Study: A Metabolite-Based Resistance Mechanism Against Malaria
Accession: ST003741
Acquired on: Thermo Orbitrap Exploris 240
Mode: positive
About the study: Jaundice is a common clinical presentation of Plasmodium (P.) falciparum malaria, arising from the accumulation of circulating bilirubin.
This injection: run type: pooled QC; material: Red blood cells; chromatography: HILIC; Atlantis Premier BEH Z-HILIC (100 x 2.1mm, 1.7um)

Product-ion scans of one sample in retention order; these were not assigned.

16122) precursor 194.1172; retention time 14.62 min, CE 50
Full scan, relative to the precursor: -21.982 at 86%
{"mz": [194.1175,135.0441,107.0493,63.8939,58.0651],
 "abundance": [48,100,24,12,36]}

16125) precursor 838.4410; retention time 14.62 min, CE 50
{"mz": [758.3653,730.0366,526.7460,435.8400,332.1379,242.8593,110.0714],
 "abundance": [68,70,66,64,72,77,100]}

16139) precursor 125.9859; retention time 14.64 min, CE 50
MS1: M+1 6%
{"mz": [109.0792,108.0446,84.9597,64.0480],
 "abundance": [35,100,57,37]}

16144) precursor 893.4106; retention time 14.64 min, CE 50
{"mz": [866.4965,448.5735],
 "abundance": [100,89]}

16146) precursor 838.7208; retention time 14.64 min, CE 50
{"mz": [680.5103,382.2698,375.3424,362.2516,319.2136,288.0882,273.9307,144.0014,120.0804,110.0711],
 "abundance": [61,48,47,54,59,49,49,52,59,100]}

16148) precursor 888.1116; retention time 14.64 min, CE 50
{"mz": [222.2777,206.0757,124.1445,120.0807,110.0716,105.0552],
 "abundance": [57,52,52,77,100,55]}

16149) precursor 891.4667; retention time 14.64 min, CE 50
{"mz": [794.4366,769.7313,767.4363,760.4203,685.8754,654.3504,554.2890,553.3065,538.2220,524.2555],
 "abundance": [66,59,100,59,50,72,50,64,49,49]}

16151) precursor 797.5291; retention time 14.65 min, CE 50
{"mz": [768.4471,767.4471,656.8741,655.3680,654.3524,637.3384,566.5176,553.3133,538.2232,467.1888,466.2724,438.5294],
 "abundance": [64,100,39,36,73,33,34,55,50,56,45,31]}

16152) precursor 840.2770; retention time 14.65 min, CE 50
{"mz": [818.9211],
 "abundance": [100]}

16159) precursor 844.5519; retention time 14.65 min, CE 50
{"mz": [2121.7029,2120.8521,993.1245,856.2341],
 "abundance": [97,77,81,100]}

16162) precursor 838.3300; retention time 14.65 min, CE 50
{"mz": [369.1029,365.0836,287.7961,195.2358,142.9326,142.1566,110.0714],
 "abundance": [66,58,53,53,54,59,100]}

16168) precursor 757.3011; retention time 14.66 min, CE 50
{"mz": [654.3581,652.3502,553.3091],
 "abundance": [72,57,100]}

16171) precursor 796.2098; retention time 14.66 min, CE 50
{"mz": [663.4413],
 "abundance": [100]}

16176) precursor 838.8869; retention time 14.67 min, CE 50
{"mz": [483.7368,298.0331,239.7645,110.0714],
 "abundance": [36,36,35,100]}

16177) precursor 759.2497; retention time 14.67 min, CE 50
{"mz": [604.9680],
 "abundance": [100]}

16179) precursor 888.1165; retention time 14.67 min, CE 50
{"mz": [523.9271,346.2603,252.1922,129.1016,110.0712],
 "abundance": [36,33,39,43,100]}

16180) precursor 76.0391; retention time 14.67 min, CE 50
{"mz": [76.0393,67.2823,53.7284,48.0509,44.6964,42.7472,41.8396],
 "abundance": [100,62,70,66,58,57,62]}

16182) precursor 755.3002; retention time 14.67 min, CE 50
{"mz": [622.2986,245.1083,115.7599,99.0091],
 "abundance": [90,100,94,91]}

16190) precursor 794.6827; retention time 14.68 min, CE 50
{"mz": [644.1694,467.2322,417.9718,117.9027],
 "abundance": [100,86,90,93]}

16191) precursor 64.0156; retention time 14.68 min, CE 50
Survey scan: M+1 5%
{"mz": [48.2513,44.3674,44.1513],
 "abundance": [90,100,90]}

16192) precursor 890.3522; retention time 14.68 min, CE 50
{"mz": [866.5128,857.4398,820.4924,813.4244,772.9315,768.4522,767.4377,750.4326,749.4431,724.3893,679.3649,670.3678,655.3542,654.3577,581.3253,554.2816,553.3101,546.2704,525.2592,445.2143,405.2249,400.1620],
 "abundance": [40,23,27,23,23,33,100,30,37,19,19,24,27,96,20,32,39,19,19,23,20,21]}

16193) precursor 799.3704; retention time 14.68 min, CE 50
{"mz": [1002.3644,967.6039,882.1976,828.2220,800.1586,799.1764],
 "abundance": [65,72,57,60,100,78]}

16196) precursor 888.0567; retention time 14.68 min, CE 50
{"mz": [875.4966,855.1255,843.8140,832.9971,817.0614,816.7650,787.2781,762.4180,741.2910,732.1049,636.7596,627.6898,604.9388,587.8821,575.1923,568.0095,523.2811,517.2340,507.0954,473.1691,411.9892,411.8786],
 "abundance": [84,76,90,87,94,92,89,76,95,78,85,98,86,85,91,74,77,93,83,86,100,80]}

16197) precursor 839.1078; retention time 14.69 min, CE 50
{"mz": [174.0283,151.1937,120.0807,110.0710],
 "abundance": [42,41,49,100]}

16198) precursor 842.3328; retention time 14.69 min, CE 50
{"mz": [3108.9443,842.7983],
 "abundance": [89,100]}

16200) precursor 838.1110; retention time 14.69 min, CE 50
{"mz": [790.6894,110.0712],
 "abundance": [76,100]}

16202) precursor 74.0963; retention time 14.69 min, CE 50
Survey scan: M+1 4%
{"mz": [74.0964,46.0650],
 "abundance": [100,10]}

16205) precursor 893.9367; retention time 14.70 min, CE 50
{"mz": [873.3933,501.2273],
 "abundance": [100,95]}

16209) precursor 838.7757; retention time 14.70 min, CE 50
{"mz": [698.4452,661.9214,398.8082,138.1829,110.0711,97.1345],
 "abundance": [47,42,42,40,100,40]}

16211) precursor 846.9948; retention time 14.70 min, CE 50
{"mz": [3484.1589,2376.4089,964.5331,847.1179,846.9064],
 "abundance": [89,92,85,100,99]}

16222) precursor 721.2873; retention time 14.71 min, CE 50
{"mz": [693.3964,621.5514,538.3728,522.7802,502.6479,491.5964,481.0468,470.6603,467.5489,452.3595,448.2655],
 "abundance": [100,96,87,92,85,87,99,82,85,91,87]}

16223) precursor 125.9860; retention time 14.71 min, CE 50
{"mz": [108.1105,108.0443,84.9596,55.9167],
 "abundance": [51,62,100,44]}

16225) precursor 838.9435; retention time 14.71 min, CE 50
{"mz": [323.3005,137.0358,120.0808,110.0712],
 "abundance": [32,31,53,100]}

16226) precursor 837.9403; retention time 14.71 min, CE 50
{"mz": [692.7997,499.4718,110.0712],
 "abundance": [60,51,100]}

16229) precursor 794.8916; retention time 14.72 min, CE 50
{"mz": [1532.7371,1517.4967],
 "abundance": [100,95]}

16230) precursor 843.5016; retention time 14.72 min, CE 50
{"mz": [767.4648],
 "abundance": [100]}

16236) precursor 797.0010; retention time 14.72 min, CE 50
{"mz": [793.0582,768.4488,767.4457,749.4471,656.3699,655.3648,654.3570,593.3363,553.3110,546.2629,479.2659,467.1890,457.2162,441.1900,408.1902],
 "abundance": [44,54,98,35,44,31,100,36,35,33,28,60,25,33,27]}

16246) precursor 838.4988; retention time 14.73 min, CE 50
{"mz": [531.2436,492.6696],
 "abundance": [100,100]}

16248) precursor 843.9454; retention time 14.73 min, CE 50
{"mz": [767.4498,553.3052],
 "abundance": [100,66]}

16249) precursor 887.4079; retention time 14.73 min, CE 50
{"mz": [530.1125,510.6237,471.0665,290.1365,129.1019,117.8906,110.0715],
 "abundance": [42,33,30,30,43,31,100]}

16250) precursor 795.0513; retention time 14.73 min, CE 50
{"mz": [283.1413,251.9129,230.7160,94.4242,93.9801],
 "abundance": [75,100,82,78,78]}

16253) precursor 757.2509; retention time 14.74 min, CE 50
{"mz": [749.4455,655.3571,654.3615,607.3502,467.1907],
 "abundance": [60,80,100,48,57]}

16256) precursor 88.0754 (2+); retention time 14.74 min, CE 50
{"mz": [88.0756,74.9743,73.6768,70.0650,43.0178],
 "abundance": [100,9,9,63,25]}

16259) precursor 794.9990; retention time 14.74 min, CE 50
{"mz": [529.0289,468.1441],
 "abundance": [100,99]}

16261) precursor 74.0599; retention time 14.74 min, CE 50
{"mz": [74.0601,46.0650],
 "abundance": [9,100]}

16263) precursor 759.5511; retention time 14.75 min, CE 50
{"mz": [617.9913,553.4243,400.1610],
 "abundance": [100,95,93]}

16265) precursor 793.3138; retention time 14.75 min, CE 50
{"mz": [351.9849,310.0781,260.2517,110.0731],
 "abundance": [88,85,100,82]}

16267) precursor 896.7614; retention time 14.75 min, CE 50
{"mz": [762.4490,591.4148],
 "abundance": [100,81]}

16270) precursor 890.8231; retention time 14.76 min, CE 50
{"mz": [867.5018,866.4944,820.4802,813.4221,807.4278,791.4077,775.4371,772.4233,768.4434,767.4382,749.4437,694.3859,693.3832,655.3582,654.3560,637.3346,553.3107,546.2545,538.2274,524.2484,467.1848,400.1636],
 "abundance": [29,36,31,25,26,22,26,31,38,100,30,21,23,30,76,30,49,25,23,29,26,24]}

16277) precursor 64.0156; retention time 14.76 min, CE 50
{"mz": [46.2518,41.5131],
 "abundance": [100,77]}

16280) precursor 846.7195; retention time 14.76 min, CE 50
{"mz": [3577.9731,923.9682,846.7087],
 "abundance": [96,72,100]}

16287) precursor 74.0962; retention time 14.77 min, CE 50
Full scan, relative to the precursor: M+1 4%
{"mz": [74.0964,46.0651],
 "abundance": [100,11]}

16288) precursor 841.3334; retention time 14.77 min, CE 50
{"mz": [821.4636,820.4802,792.4164,773.6859,772.9298,772.4177,768.4443,767.4392,763.4233,749.4472,693.3836,656.3661,655.3601,654.3578,637.3325,636.8489,613.3595,607.3380,553.3110,538.2258,524.2443,467.1870],
 "abundance": [19,39,18,19,30,22,49,85,22,32,22,36,23,100,20,23,18,19,37,27,20,28]}

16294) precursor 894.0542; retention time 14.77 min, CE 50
{"mz": [877.6520],
 "abundance": [100]}

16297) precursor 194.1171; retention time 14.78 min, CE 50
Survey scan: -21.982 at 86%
{"mz": [194.1174,135.0443,107.0487,58.0651,52.0623],
 "abundance": [61,100,16,22,14]}

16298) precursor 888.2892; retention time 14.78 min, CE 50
{"mz": [369.2471,260.3202,235.1157,112.0607,110.0712],
 "abundance": [33,29,28,33,100]}

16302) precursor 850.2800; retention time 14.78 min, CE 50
{"mz": [468.0104,418.6053],
 "abundance": [100,92]}

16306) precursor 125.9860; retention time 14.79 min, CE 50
{"mz": [108.0447,84.9600,66.8943],
 "abundance": [100,56,31]}

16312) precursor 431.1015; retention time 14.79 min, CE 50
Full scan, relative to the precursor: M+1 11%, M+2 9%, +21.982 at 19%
{"mz": [412.9134,408.9007,231.0437,177.8121,177.0329,130.0498,126.0343,97.8926,85.0395,84.0443],
 "abundance": [34,34,70,36,100,60,68,33,36,60]}

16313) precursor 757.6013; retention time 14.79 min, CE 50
{"mz": [686.3964,656.3474,654.3639,481.2257],
 "abundance": [57,100,89,68]}

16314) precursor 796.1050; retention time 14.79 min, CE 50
{"mz": [516.3508],
 "abundance": [100]}

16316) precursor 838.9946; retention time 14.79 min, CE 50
{"mz": [448.3237,129.1025,120.0805,110.0718],
 "abundance": [35,47,58,100]}

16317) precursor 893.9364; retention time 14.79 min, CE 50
{"mz": [773.4034,573.0436,459.0262],
 "abundance": [100,99,83]}
